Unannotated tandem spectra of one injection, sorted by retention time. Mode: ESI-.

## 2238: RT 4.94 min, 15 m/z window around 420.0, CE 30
mass = [118.965,130.982,136.931,146.960,158.977,160.975,164.926,166.923,174.955,248.924,264.900,276.920,280.896,304.914,308.892,326.901,381.115,381.198];
y = [8,12,8,91,15,7,13,7,100,5,23,6,14,10,7,12,5,6];

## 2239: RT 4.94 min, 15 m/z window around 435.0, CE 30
mass = [118.965,146.960,164.926,174.955,264.901,304.914,326.903,354.864,382.858,410.854];
y = [5,98,4,100,10,21,5,5,10,8];

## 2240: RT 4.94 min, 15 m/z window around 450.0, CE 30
mass = [57.033,73.028,87.007,146.960,164.528,174.955,236.906,264.901,280.896,282.909,304.915,325.184,326.901,338.868,340.920,354.865,382.860,389.252];
y = [16,13,18,100,12,78,18,39,16,11,15,41,19,13,13,14,17,13];

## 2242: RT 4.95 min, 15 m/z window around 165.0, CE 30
mass = [68.994,102.987,104.985,108.936,116.927,117.927,118.965,130.982,132.980,136.931,138.928,142.924,146.960,149.008,163.839];
y = [100,17,7,5,30,4,16,20,15,31,9,4,6,11,14];

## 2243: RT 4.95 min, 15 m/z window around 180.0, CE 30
mass = [118.965,146.960,174.955];
y = [55,100,6];

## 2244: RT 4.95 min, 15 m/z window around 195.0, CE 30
mass = [57.033,58.993,61.987,99.924,111.080,125.096,126.099,139.112,140.115,144.865,153.912,154.946,155.106,160.976,168.962,183.102,184.105,195.138];
y = [10,10,23,4,6,4,4,100,8,5,8,5,4,6,12,33,6,4];

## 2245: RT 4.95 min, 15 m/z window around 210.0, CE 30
mass = [57.033,59.012,116.927,134.959,142.924,144.008,152.970,160.934,162.954,171.018,178.910,180.965,181.966,182.962,197.991,204.029,207.011,207.139];
y = [10,7,9,8,23,53,16,9,9,11,9,100,23,17,36,19,21,7];

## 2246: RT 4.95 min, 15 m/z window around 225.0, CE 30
mass = [57.033,115.919,130.983,142.924,152.933,166.985,170.944,178.932,180.928,180.965,194.904,194.980,196.942,196.994,198.939,218.031,219.027,224.938];
y = [14,16,24,18,17,15,15,25,13,34,11,39,100,16,35,24,30,11];

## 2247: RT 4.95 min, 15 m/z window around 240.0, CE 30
mass = [57.033,59.012,71.049,79.956,87.007,103.000,118.965,146.960,174.955,178.932,181.159,194.927,196.943,197.190,210.958,212.956,225.149,233.154];
y = [11,7,7,8,27,9,20,100,77,8,18,9,25,10,24,7,16,7];

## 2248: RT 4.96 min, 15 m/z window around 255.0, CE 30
mass = [83.049,87.007,102.987,104.983,115.919,116.927,129.019,130.016,131.012,146.960,210.903,212.900,232.946,238.900,250.144,251.148,255.198,255.232];
y = [10,6,6,8,7,6,7,30,19,11,14,8,6,7,100,18,29,76];

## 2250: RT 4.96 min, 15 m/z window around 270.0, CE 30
mass = [87.007,96.959,107.049,118.965,121.028,127.111,130.982,134.036,146.960,147.008,158.978,167.034,174.955,205.159,233.154,248.924,265.147,269.212];
y = [4,15,5,6,47,58,7,100,16,13,5,6,11,4,6,5,6,24];

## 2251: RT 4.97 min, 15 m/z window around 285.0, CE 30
mass = [102.987,118.965,120.961,128.115,130.982,131.984,132.980,135.040,136.931,146.960,148.956,158.977,160.975,174.955,250.920,283.264,285.038,285.207];
y = [13,11,23,5,46,5,14,6,6,100,13,22,8,79,5,19,8,5];

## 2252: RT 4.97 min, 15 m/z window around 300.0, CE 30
mass = [118.965,136.931,146.960,164.926,174.955,297.154,297.243];
y = [15,5,100,4,64,5,17];

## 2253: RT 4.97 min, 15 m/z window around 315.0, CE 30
mass = [57.033,61.987,96.958,99.043,118.965,143.060,146.960,150.953,174.955,178.947,183.011,184.017,191.945,311.132,311.168,312.171,313.163];
y = [7,9,7,4,9,4,32,12,24,6,57,10,6,5,100,16,5];

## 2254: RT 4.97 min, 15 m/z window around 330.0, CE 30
mass = [118.965,146.960,174.955,183.011,184.016,325.184,326.186];
y = [4,15,8,73,8,100,17];

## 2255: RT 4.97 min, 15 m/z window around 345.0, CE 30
mass = [87.007,91.761,96.958,120.961,146.960,148.956,174.955,180.965,183.011,184.017,220.928,238.937,254.873,266.933,310.925,316.874,339.199,340.204];
y = [11,9,10,9,21,10,11,14,72,13,10,8,8,10,16,7,100,10];

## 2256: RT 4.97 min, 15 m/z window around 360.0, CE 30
mass = [57.033,87.007,146.960,164.926,174.955,196.943,220.929,236.906,238.902,254.874,254.918,264.901,280.895,292.916,297.244,308.891,310.924,326.902];
y = [21,22,56,21,47,79,19,76,16,27,19,100,40,19,24,40,21,73];

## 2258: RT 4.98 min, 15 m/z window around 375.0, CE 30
mass = [57.033,87.007,118.965,146.960,174.955,196.943,210.072,212.937,236.905,254.917,264.900,265.903,280.895,304.914,308.891,311.170,326.901,373.186];
y = [14,8,8,100,86,25,37,8,33,13,41,8,14,10,17,9,31,8];

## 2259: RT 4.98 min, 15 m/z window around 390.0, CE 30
mass = [57.033,87.007,91.762,118.965,130.982,132.980,136.931,146.960,148.956,174.955,215.112,232.946,236.905,249.057,262.937,264.901,295.229,325.184];
y = [33,49,37,29,25,35,48,100,33,94,23,24,31,24,23,60,26,47];

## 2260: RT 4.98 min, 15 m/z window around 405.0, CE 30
mass = [73.028,80.964,87.008,118.965,120.960,146.960,148.956,164.927,174.955,222.925,227.060,229.075,231.091,250.920,259.086,278.914,310.925,330.876];
y = [7,16,11,21,30,100,39,19,54,12,10,20,12,13,47,21,8,7];

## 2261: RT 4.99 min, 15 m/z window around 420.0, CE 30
mass = [87.007,118.965,130.982,136.931,146.960,148.956,164.926,174.955,236.906,264.901,276.920,280.896,288.936,304.914,308.891,326.901,356.899,381.195];
y = [9,13,21,14,100,11,21,95,10,26,9,10,9,16,19,32,9,11];

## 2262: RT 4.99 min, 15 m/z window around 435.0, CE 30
mass = [118.965,146.960,174.955,236.905,264.900,280.897,304.913,326.902,354.864,382.858];
y = [9,91,100,5,12,4,16,5,5,6];

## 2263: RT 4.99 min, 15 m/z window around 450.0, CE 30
mass = [57.033,87.007,118.965,146.960,174.955,236.906,264.902,268.893,280.897,325.184,326.902,366.871,371.118,382.860,383.273,389.255,404.151,421.116];
y = [14,11,27,96,100,18,33,16,12,23,24,11,11,15,11,12,14,12];

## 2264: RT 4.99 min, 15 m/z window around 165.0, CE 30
mass = [68.994,102.987,104.985,108.936,116.927,117.927,118.965,130.982,132.980,136.931,138.928,142.924,146.960,163.839];
y = [100,19,7,5,30,4,16,21,16,30,12,5,7,12];

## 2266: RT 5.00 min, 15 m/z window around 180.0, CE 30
mass = [118.965,146.960,174.955];
y = [61,100,6];

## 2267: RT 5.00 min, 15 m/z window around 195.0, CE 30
mass = [57.033,58.993,61.987,99.924,111.080,135.043,139.112,140.115,153.913,155.107,160.976,168.962,183.102,191.107];
y = [11,11,20,7,5,5,100,10,12,5,9,19,34,8];

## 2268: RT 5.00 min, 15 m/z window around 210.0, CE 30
mass = [97.064,115.919,116.927,142.924,144.008,152.970,162.954,168.962,171.019,180.965,181.966,182.962,182.978,197.991,204.030,205.158,207.011,207.138];
y = [7,10,12,20,42,17,7,8,10,100,17,15,7,31,20,14,18,11];

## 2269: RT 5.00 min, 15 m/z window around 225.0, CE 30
mass = [59.012,115.920,130.983,132.980,146.960,152.933,166.985,170.943,178.933,180.965,194.903,194.981,196.943,196.994,198.938,218.031,219.027,224.939];
y = [16,19,27,20,15,13,13,13,30,25,15,46,100,27,34,25,40,13];

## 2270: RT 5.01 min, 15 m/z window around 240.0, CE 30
mass = [57.033,59.012,87.007,102.004,103.000,116.927,118.965,142.923,146.960,153.913,174.955,181.159,194.926,196.943,197.190,210.959,225.149,233.154];
y = [13,8,24,6,11,8,30,9,100,10,67,21,6,33,7,18,21,6];

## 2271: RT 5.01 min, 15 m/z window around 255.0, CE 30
mass = [57.033,87.007,104.983,115.919,129.020,130.016,131.012,146.960,185.013,210.905,212.901,213.008,218.031,238.899,249.150,250.144,255.196,255.232];
y = [10,14,13,14,10,32,33,12,8,18,17,12,9,11,9,47,38,100];

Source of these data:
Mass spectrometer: Thermo Q Exactive Orbitrap
Method: negative ion mode, C18 reversed phase
Run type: standard
Material: small molecule standard mixes
Run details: chromatography: Reversed phase; Thermo Hypersil GOLD aQ C18 (100 x 2.1mm,1.9um); pulldowngroup: standards; sample source: standards (STD)
Study: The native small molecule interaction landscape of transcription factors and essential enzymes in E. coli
